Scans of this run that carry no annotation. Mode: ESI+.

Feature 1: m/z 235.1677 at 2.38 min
mz_array <- c(235.1674, 179.1094, 57.0757, 217.0457, 123.0400, 107.0844, 98.9805, 174.0929, 107.0493)
intensity_array <- c(100, 26, 9, 4, 4, 3, 2, 2, 1)

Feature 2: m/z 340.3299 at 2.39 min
mz_array <- c(282.2804, 59.0626, 323.2223, 322.3486, 305.2456, 81.0709, 322.2953, 245.1128, 323.2577, 322.2637, 256.9634, 142.0887, 282.3037)
intensity_array <- c(100, 35, 29, 9, 9, 8, 7, 6, 6, 6, 5, 5, 4)

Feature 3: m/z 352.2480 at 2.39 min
mz_array <- c(74.0979, 335.2946, 335.2161, 127.0896, 317.2701, 59.0608, 279.0866, 151.0650, 317.2902, 311.2400, 95.0808)
intensity_array <- c(100, 27, 17, 16, 16, 13, 9, 7, 6, 6, 5)

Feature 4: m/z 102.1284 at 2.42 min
mz_array <- c(102.1281, 60.0475, 60.0842)
intensity_array <- c(100, 83, 21)

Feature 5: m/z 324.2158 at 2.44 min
mz_array <- c(324.2117, 149.0240, 279.1567, 289.1618, 205.0835, 306.2693, 289.2516, 243.2152, 307.2120, 307.2813, 135.0783, 257.2183, 57.0742, 81.0745, 88.1164)
intensity_array <- c(100, 27, 23, 15, 13, 6, 3, 3, 2, 2, 2, 2, 2, 2, 1)

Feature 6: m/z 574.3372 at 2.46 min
mz_array <- c(279.1583, 149.0237, 205.0853, 296.1877)
intensity_array <- c(100, 56, 44, 4)

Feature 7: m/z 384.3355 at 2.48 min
mz_array <- c(384.3358, 302.1441, 349.3081, 59.0631, 367.3155, 262.1826, 325.2051, 367.3526, 301.1422, 308.2940, 324.2128, 367.2011, 367.2282, 367.2633, 325.1843, 366.3649, 88.1112, 81.0714, 306.2257, 288.9258, 366.3185, 366.3400)
intensity_array <- c(100, 14, 12, 10, 8, 3, 3, 2, 2, 2, 2, 2, 2, 2, 1, 1, 1, 1, 1, 1, 1, 1)

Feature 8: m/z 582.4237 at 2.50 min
mz_array <- c(524.3707, 327.2176, 184.0703, 300.2890, 302.1449, 301.1402, 522.2753, 565.3170)
intensity_array <- c(100, 12, 10, 9, 7, 7, 6, 5)

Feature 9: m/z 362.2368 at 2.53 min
mz_array <- c(321.2064, 327.2542, 309.2524, 339.2169, 345.2815, 309.2300, 164.0809, 345.1942, 345.2545)
intensity_array <- c(100, 10, 10, 8, 7, 6, 5, 4, 4)

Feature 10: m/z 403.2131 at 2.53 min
mz_array <- c(403.2104, 321.2128, 343.2040, 59.0610, 329.1560, 367.3262, 255.1730, 343.2237)
intensity_array <- c(100, 41, 13, 7, 7, 3, 2, 2)

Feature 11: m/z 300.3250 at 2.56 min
mz_array <- c(300.3239, 282.3159, 283.2630, 283.1634, 282.2790, 283.1869, 265.2080, 95.0822, 59.0505, 83.0844, 188.0038, 209.1942, 265.2509, 130.9321, 198.2229, 88.1109, 81.0695, 55.0580, 59.0661, 133.0850, 57.0772, 171.1298)
intensity_array <- c(100, 20, 8, 4, 3, 3, 2, 2, 1, 1, 1, 1, 1, 1, 1, 1, 1, 1, 1, 1, 1, 1)

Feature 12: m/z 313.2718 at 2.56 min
mz_array <- c(91.0536, 149.0225, 205.0872, 268.2734, 254.2816)
intensity_array <- c(100, 87, 33, 7, 5)

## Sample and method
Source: Mus musculus
Run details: treatment: control diet; material: dorsal root ganglia; time: 16 weeks of age; strain: C57BL/6
Dataset: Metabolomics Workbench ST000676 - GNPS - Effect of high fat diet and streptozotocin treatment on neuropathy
